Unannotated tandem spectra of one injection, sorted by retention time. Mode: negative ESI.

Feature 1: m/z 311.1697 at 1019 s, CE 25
ProductMz	Relative intensity
146.9608	0.084
174.9559	1.000
223.0400	0.027
241.0506	0.031
242.9441	0.043
267.0289	0.025
301.9016	0.024
311.1695	0.656

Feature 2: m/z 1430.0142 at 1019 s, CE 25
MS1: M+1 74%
ProductMz	Relative intensity
78.9581	0.268
96.9688	0.037
152.9954	0.448
253.2178	0.096
254.2212	0.023
255.2337	0.415
281.2495	1.000
282.2527	0.080
283.2638	0.034
389.2104	0.031
391.2269	0.149
409.2379	0.062
417.2426	0.260
418.2420	0.021
435.2534	0.081
671.4704	0.022
673.4832	0.149
699.4999	0.140
701.5097	0.021
1430.0133	0.126

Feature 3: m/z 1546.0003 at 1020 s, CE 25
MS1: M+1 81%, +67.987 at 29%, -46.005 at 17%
ProductMz	Relative intensity
95.3971	0.078
152.9947	0.138
199.9893	0.094
281.2494	1.000
349.2260	0.072
397.1498	0.075
417.2418	0.123
455.8891	0.084
845.3840	0.081
857.4794	0.218
980.7171	0.078
1477.9666	0.340

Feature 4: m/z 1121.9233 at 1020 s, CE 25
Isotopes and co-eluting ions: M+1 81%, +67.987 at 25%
ProductMz	Relative intensity
139.9403	0.169
168.0426	0.370
214.8793	0.270
281.2491	0.849
351.3340	0.236
779.6470	0.862
1061.9059	1.000

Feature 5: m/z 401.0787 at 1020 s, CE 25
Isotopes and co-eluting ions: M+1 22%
ProductMz	Relative intensity
112.9850	0.755
250.7922	0.176
313.0979	0.258
331.1095	1.000
357.0894	0.789

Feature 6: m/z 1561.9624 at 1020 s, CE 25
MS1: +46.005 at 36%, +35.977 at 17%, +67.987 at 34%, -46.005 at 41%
ProductMz	Relative intensity
81.2304	0.307
255.2354	0.521
260.2238	0.333
281.2510	1.000
390.4608	0.317
1036.3583	0.335
1425.9762	0.579

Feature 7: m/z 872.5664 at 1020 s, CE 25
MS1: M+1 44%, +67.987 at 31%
ProductMz	Relative intensity
112.9848	1.000
217.8191	0.267
297.8665	0.270
816.5827	0.277
821.3956	0.316

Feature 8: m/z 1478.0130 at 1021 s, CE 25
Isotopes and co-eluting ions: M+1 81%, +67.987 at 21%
ProductMz	Relative intensity
78.9583	0.068
152.9954	0.179
253.2185	0.033
254.9451	0.030
279.2333	0.031
281.2497	1.000
282.2528	0.041
309.2805	0.021
417.2426	0.188
857.4756	0.222
1478.0175	0.220

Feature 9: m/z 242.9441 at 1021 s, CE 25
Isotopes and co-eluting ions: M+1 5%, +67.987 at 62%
ProductMz	Relative intensity
146.9607	0.261
174.9559	1.000

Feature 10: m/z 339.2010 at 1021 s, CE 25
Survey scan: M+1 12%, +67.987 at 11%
ProductMz	Relative intensity
236.0894	0.027
289.7534	0.033
301.9561	0.042
339.2010	1.000

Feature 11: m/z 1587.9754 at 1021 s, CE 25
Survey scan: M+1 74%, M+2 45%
ProductMz	Relative intensity
95.5885	0.257
114.8409	0.247
149.5150	0.297
184.6326	0.281
255.2346	0.333
279.0045	0.316
281.2497	1.000
301.9528	0.556
720.8728	0.313
1031.0094	0.315
1451.9807	0.487
1457.4026	0.365

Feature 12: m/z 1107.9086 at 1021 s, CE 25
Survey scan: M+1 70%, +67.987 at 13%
ProductMz	Relative intensity
142.9788	0.414
195.9999	0.368
248.9774	0.448
281.2488	0.450
765.6375	0.532
1047.8896	1.000

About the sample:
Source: Homo sapiens
Mass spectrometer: ABI Sciex 6600 TripleTOF
Strain: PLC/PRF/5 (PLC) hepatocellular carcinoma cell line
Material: Cultured cells
Genotype: circLARP2 knockout
This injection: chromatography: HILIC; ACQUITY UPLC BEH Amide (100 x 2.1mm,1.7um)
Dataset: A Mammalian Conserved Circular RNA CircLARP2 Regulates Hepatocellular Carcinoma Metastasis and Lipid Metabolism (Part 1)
